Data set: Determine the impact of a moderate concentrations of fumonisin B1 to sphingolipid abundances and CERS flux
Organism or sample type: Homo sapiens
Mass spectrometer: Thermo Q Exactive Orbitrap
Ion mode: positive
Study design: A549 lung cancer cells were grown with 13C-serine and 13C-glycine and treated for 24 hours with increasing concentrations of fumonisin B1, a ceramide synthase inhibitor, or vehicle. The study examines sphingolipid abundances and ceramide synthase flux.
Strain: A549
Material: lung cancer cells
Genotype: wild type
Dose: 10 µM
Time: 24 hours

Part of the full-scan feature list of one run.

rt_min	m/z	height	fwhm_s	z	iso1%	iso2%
0.75	297.083	2.3e5	20	1	6	13
0.80	320.171	2.2e5	3	-	-	-
0.86	371.102	6.2e5	2	1	36	18
0.86	297.083	2.1e5	3	-	-	-
0.86	371.315	1.8e5	2	-	-	-
1.08	705.645	5.4e5	2	-	-	-
1.09	371.102	7.8e5	3	1	36	18
1.09	352.935	3.4e5	9	-	-	-
1.09	371.316	2.0e5	17	1	24	-
1.09	374.917	1.7e5	8	-	-	-
1.10	320.171	7.2e5	15	1	15	-
1.10	289.089	1.9e5	18	-	-	-
1.10	392.192	1.8e5	15	-	-	-
1.10	568.297	1.2e5	15	-	-	-
1.11	396.899	1.4e5	8	-	-	-
1.16	237.029	5.4e5	12	1	4	-
1.25	308.588	3.5e5	6	-	-	-
1.26	310.088	1.4e5	7	-	-	-
1.27	307.083	2.1e5	6	2	44	-
1.28	308.087	1.2e6	6	-	-	-
1.28	309.592	3.1e5	6	-	-	-
1.28	328.160	1.4e5	15	-	-	-
1.29	322.077	5.8e5	6	1	10	-
1.29	608.090	4.9e5	6	1	20	5
1.29	613.160	4.9e5	5	1	36	-
1.29	310.113	2.9e5	5	1	15	-
1.29	272.080	2.6e5	6	1	10	-
1.29	305.098	2.3e5	6	1	11	-
1.29	342.088	1.8e5	6	1	13	-
1.29	584.089	1.7e5	5	1	14	-
1.29	252.108	1.5e5	7	1	12	-
1.29	236.113	1.4e5	21	-	-	-
1.29	405.010	1.2e5	6	-	-	-
1.29	598.069	1.2e5	5	1	13	-
1.29	664.117	4.9e5	5	1	24	14
1.29	270.064	3.0e5	5	1	9	-
1.29	245.063	2.2e5	17	-	-	-
1.29	322.993	1.4e5	5	-	-	-
1.29	325.043	1.3e5	4	1	16	-
1.30	282.118	1.6e5	6	1	16	-
1.30	635.142	1.4e5	5	1	44	-
1.31	639.155	1.3e6	4	1	17	8
1.31	344.059	3.2e5	5	1	13	-
1.31	630.071	2.2e5	5	1	22	-
1.32	637.149	9.5e5	4	1	26	-
1.32	327.080	1.5e5	6	-	-	-
1.32	686.099	1.2e5	5	1	32	-
1.33	310.057	1.3e6	6	1	9	4
1.33	331.111	5.9e5	7	1	12	20
1.33	659.130	4.3e5	5	1	33	-
1.33	652.053	1.4e5	5	-	-	-
1.33	366.041	1.3e5	5	-	-	-
1.33	304.100	1.2e5	7	-	-	-
1.34	661.137	6.7e5	5	1	17	7
1.34	242.917	1.2e5	5	-	-	-
1.35	332.039	1.1e6	10	1	8	4
1.35	683.119	5.1e5	6	1	17	7
1.35	681.112	3.1e5	5	1	34	-
1.35	705.101	2.5e5	7	1	18	-
1.35	294.062	1.3e5	8	-	-	-
1.35	249.983	1.3e5	17	-	-	-
1.36	242.100	4.1e5	8	1	9	-
1.36	389.997	4.1e5	8	-	-	-
1.36	375.036	2.9e5	7	2	24	-
1.36	447.956	2.7e5	8	-	-	-
1.36	703.094	1.7e5	6	1	39	-
1.36	374.033	1.6e5	6	-	-	-
1.36	220.118	1.4e5	7	-	-	-
1.36	391.994	1.4e5	7	-	-	-
1.36	329.924	4.4e5	14	-	-	-
1.36	273.962	3.9e5	15	-	-	-
1.36	505.797	2.1e5	10	-	-	-
1.36	449.953	1.8e5	7	-	-	-
1.36	378.926	1.7e5	15	-	-	-
1.36	364.045	1.6e5	4	-	-	-
1.36	505.915	1.3e5	7	-	-	-
1.37	271.965	1.1e6	16	-	-	-
1.37	331.921	2.8e5	14	-	-	-
1.37	507.912	1.4e5	7	-	-	-
1.37	496.840	1.2e5	10	-	-	-
1.38	389.879	2.7e5	13	-	-	-
1.38	404.016	1.8e5	7	-	-	-
1.38	449.835	1.5e5	10	-	-	-
1.38	403.012	1.4e5	6	-	-	-
1.39	432.694	1.5e6	10	-	-	-
1.39	312.782	9.5e5	12	-	-	-
1.39	370.741	9.3e5	12	-	-	-
1.39	492.650	5.7e5	11	-	-	-
1.39	383.116	3.9e5	24	1	15	-
1.39	447.838	3.0e5	12	-	-	-
1.39	387.882	2.8e5	10	-	-	-
1.39	343.862	2.7e5	13	-	-	-
1.39	494.647	2.5e5	10	-	-	-
1.39	494.843	1.9e5	12	-	-	-
1.39	318.970	1.8e5	10	-	-	-
1.39	376.929	1.6e5	14	-	-	-
1.39	378.729	1.4e5	10	-	-	-
1.39	507.794	1.4e5	7	-	-	-
1.40	314.780	1.7e6	12	-	-	-
1.40	374.735	1.4e6	12	-	-	-
